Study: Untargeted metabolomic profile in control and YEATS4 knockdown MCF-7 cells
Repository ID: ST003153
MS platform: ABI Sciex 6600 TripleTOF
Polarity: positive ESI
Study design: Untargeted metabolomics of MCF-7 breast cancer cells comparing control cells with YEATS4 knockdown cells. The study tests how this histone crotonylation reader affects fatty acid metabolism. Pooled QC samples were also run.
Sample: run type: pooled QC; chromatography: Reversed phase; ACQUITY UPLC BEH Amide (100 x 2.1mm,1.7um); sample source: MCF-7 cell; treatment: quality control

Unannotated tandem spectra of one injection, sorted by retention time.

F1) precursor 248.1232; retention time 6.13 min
44.0496 4
57.0692 4
58.0672 13
60.0827 9
72.0856 9
84.0766 4
85.0329 100
86.1015 4
97.0090 4
102.0533 4
103.0481 4
110.0746 9
112.0562 4
115.0242 4
129.0757 4
144.1019 13
175.1020 9
188.9968 9

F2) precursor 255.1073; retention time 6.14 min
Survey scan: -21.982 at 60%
43.0175 2
57.0352 5
69.0341 4
73.0277 3
78.0372 5
84.0456 11
85.0316 4
106.0311 5
109.9905 3
115.0408 3
123.0594 100
126.0267 7
130.0531 3
153.0411 4
164.0443 4
171.0475 4
192.0384 5
238.0475 3

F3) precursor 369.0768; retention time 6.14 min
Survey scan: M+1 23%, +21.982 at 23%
43.0212 13
58.0747 13
61.0419 13
84.0392 13
86.8909 13
103.0866 27
123.0625 27
153.0359 27
167.9918 27
170.0069 100
183.9897 97
192.0462 27
198.0144 40
200.0447 27
241.1605 53
264.0677 27
296.0666 27
352.1992 27

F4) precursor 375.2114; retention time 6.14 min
70.0667 75
88.0410 50
102.0576 50
104.1108 50
115.0906 75
116.0726 50
126.1087 50
144.1120 50
158.0998 100
169.0773 50
172.1189 50
173.1030 50
189.1379 50
200.0427 50
207.0238 50
215.1231 50
220.0715 75
221.0295 75

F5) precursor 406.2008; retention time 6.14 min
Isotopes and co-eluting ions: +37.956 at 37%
60.0512 5
70.0690 5
84.0469 11
86.0962 5
91.8797 5
97.0049 5
116.0787 16
126.0598 16
144.0665 11
166.0647 11
167.9827 16
185.0913 11
186.0907 11
203.1115 100
204.1001 11
233.0650 11
260.0363 11
286.1305 11

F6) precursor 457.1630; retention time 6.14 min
56.0440 11
70.0667 11
70.8772 11
84.0495 11
86.0936 11
104.1080 45
116.0696 11
142.8797 11
167.9754 23
198.9866 23
200.0447 34
203.1175 23
221.0316 57
260.0386 34
280.1053 100
281.1012 23
282.1082 45
457.1667 34

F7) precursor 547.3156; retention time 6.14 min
57.0808 3
84.0443 3
104.1123 3
113.0716 3
127.0860 3
135.8180 3
149.0547 3
167.9845 3
174.0510 3
185.0970 3
220.0590 3
221.0232 3
260.0454 7
266.1752 7
269.8102 3
365.2010 7
530.2917 7
547.3197 100

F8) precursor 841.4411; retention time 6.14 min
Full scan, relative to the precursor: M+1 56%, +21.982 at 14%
97.1157 1
258.1249 1
278.0862 1
280.1030 1
289.3010 1
342.1702 1
346.1906 1
365.1822 1
374.4629 1
393.7445 1
402.4763 1
457.0826 1
461.1961 1
486.1061 1
489.7071 1
497.3249 1
547.3098 2
841.4475 100

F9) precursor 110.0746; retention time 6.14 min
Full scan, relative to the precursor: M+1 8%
40.0091 3
40.9740 3
42.0360 3
43.0434 6
45.0353 3
49.0609 6
54.0339 6
55.0416 3
56.0513 100
66.0361 27
67.0472 3
68.0509 3
69.0493 6
81.0464 25
82.0566 38
83.0642 88
93.0472 38
110.0775 13

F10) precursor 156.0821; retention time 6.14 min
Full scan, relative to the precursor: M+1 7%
56.0513 9
66.0349 2
68.0509 4
81.0477 7
82.0554 18
83.0629 62
93.0472 36
95.0630 10
110.0745 100
111.0572 1

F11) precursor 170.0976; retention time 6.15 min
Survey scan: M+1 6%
41.0388 3
42.0351 2
56.0513 11
67.0414 2
68.0498 16
80.0512 3
81.0464 14
82.0554 10
83.0616 68
93.0472 8
95.0644 9
96.0687 30
97.0796 17
107.0654 3
109.0786 18
110.0745 36
124.0904 100
125.0740 4

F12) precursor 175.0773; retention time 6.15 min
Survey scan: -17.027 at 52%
42.0351 24
43.0212 5
44.0514 7
46.0301 5
56.0503 13
59.0620 7
67.0599 9
70.0666 87
74.0254 11
83.0616 16
84.0817 100
85.0665 7
88.0409 23
95.0644 7
101.0195 11
112.0785 11
115.0513 7
124.0904 23

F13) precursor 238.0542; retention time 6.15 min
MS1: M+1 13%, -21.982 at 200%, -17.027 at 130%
44.0524 4
59.0501 4
70.0255 4
81.0844 4
84.0856 7
87.0468 11
88.0396 7
95.0603 4
95.9131 7
101.0054 4
105.9818 4
109.0346 4
115.0362 11
120.9714 7
126.0582 15
164.0371 7
176.9946 11
195.0041 100

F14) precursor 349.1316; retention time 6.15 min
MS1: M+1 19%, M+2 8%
76.0230 19
80.0525 4
84.0456 43
126.0598 5
130.0530 44
142.0359 78
144.0175 4
147.0864 4
162.0273 8
170.0325 41
171.0805 100
179.0516 7
199.0580 12
227.0582 6
229.0701 9
245.0696 14
291.0797 5
349.1279 9

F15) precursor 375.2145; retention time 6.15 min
42.9936 16
70.0678 25
84.0508 33
86.0649 16
104.1051 16
115.0875 16
116.0696 25
130.0643 16
142.0343 33
158.0997 16
171.0842 33
172.1152 16
175.1243 25
189.1398 25
190.1248 16
198.1014 16
200.0466 16
375.2111 100

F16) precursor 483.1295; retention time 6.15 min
104.1137 18
117.0163 9
120.0688 9
147.0813 18
158.0909 9
159.0501 9
172.1779 9
209.1910 9
217.1085 9
226.1125 9
237.8480 9
258.1203 28
282.0916 9
302.1232 9
323.8174 9
329.1882 9
375.2192 18
483.1360 100

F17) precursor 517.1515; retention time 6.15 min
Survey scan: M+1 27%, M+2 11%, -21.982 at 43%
86.0988 2
104.1108 21
193.0544 2
221.0253 18
258.1339 2
260.0363 2
280.1029 100
347.8843 2
391.8170 2
498.8051 2
517.1568 6

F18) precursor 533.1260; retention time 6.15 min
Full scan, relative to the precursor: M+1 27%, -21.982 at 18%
42.0406 4
50.0234 4
74.0460 4
86.1014 8
104.1079 24
144.0226 4
146.0111 4
183.8848 4
184.0716 4
216.0785 4
221.0273 12
225.7724 4
237.0056 8
238.0540 4
243.8677 4
280.1029 100
296.0762 69
517.2751 8

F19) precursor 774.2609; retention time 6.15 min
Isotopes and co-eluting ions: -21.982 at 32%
104.1065 33
198.0935 33
204.2165 33
270.2097 33
280.1076 100
296.0883 33
298.0624 33
413.7843 33
441.9641 33
443.7949 33
450.1860 33
460.1523 33
489.9993 33
495.1958 33
503.1460 33
517.1408 67
533.2763 33
537.1974 67

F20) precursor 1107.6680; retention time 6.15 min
122.9596 2
146.1487 5
170.9758 2
222.2702 2
241.1692 2
274.1442 2
280.1076 2
328.7447 2
402.4677 2
414.3305 2
439.9220 2
499.7252 2
517.1249 2
536.6829 2
537.1942 2
615.9268 2
774.4311 5
1107.6642 100

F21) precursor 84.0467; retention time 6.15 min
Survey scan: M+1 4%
40.9227 4
41.0415 15
41.9113 5
42.0351 100
43.0397 10
44.0673 4
45.0108 5
45.9920 5
46.9712 4
49.9647 4
51.9024 4
53.0017 4
53.9977 4
55.0197 15
56.0534 62
57.0352 4
59.9706 4
84.0482 33

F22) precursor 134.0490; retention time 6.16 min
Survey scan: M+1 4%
41.9568 4
43.0185 36
43.9135 4
44.0514 5
44.9995 4
46.0282 14
58.0704 5
58.9832 5
60.0784 5
63.9256 5
64.9284 9
70.0314 23
71.0654 5
74.0254 100
76.8979 5
88.0409 9
107.0508 5
118.0722 5

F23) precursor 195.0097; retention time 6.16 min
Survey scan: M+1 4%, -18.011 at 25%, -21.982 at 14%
74.0242 50
84.0791 50
95.0630 100
97.1004 50
107.0639 50
121.0502 50
121.8572 43
121.9798 43
122.9362 43
123.9073 43
124.1499 43
125.9919 43
128.9144 43
129.8752 43
131.9204 43
132.0577 43
135.0427 50
163.0486 50

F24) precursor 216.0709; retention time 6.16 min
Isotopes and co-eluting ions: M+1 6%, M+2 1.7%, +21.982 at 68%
44.0505 100
62.0607 1
98.9859 4

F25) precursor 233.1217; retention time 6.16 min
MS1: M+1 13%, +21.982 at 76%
41.9559 2
43.0221 2
44.0496 27
55.0552 12
56.0534 2
57.0628 2
58.0640 6
62.0595 6
70.0349 2
72.0831 100
73.0300 6
74.0254 9
84.0482 2
86.0115 4
88.0436 12
98.9859 25
116.0408 4
134.0483 4

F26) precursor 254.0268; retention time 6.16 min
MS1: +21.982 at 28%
41.0478 20
55.0541 80
60.0468 20
70.0678 20
72.0820 80
93.0499 20
105.8604 20
111.0750 20
118.9289 40
119.1129 20
125.0850 20
133.8905 20
134.9905 20
136.9389 100
147.8356 20
148.0133 20
161.9665 80
164.1253 40

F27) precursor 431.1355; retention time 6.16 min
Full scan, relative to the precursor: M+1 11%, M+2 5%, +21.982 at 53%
44.0514 54
62.0607 31
70.0690 1
116.0741 1
173.0235 8
198.0579 43
216.0702 100

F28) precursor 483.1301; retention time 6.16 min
44.0505 14
50.0393 5
57.9751 5
62.0651 9
76.0806 5
101.0322 5
109.9743 5
120.1197 5
129.8352 5
141.8836 5
146.0910 5
147.0881 5
198.0599 25
216.0682 100
258.1135 9
270.1658 9
283.1240 9
317.0302 9

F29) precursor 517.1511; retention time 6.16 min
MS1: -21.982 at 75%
54.9728 3
95.0630 5
101.9043 3
104.1094 15
105.1141 3
157.0501 3
198.0618 5
199.0520 3
216.0785 5
221.0211 14
224.1830 3
238.0149 3
243.8106 3
256.1282 3
258.1135 5
280.1006 100
314.2139 5
517.1440 10

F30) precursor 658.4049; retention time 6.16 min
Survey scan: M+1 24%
84.0817 4
129.1012 2
147.1153 2
238.0431 4
244.1706 13
258.1293 4
280.1029 9
302.1477 5
310.1936 4
386.3476 4
401.2422 5
415.2321 4
443.1142 4
456.3316 4
470.6971 4
504.2878 4
573.0869 4
658.4089 100
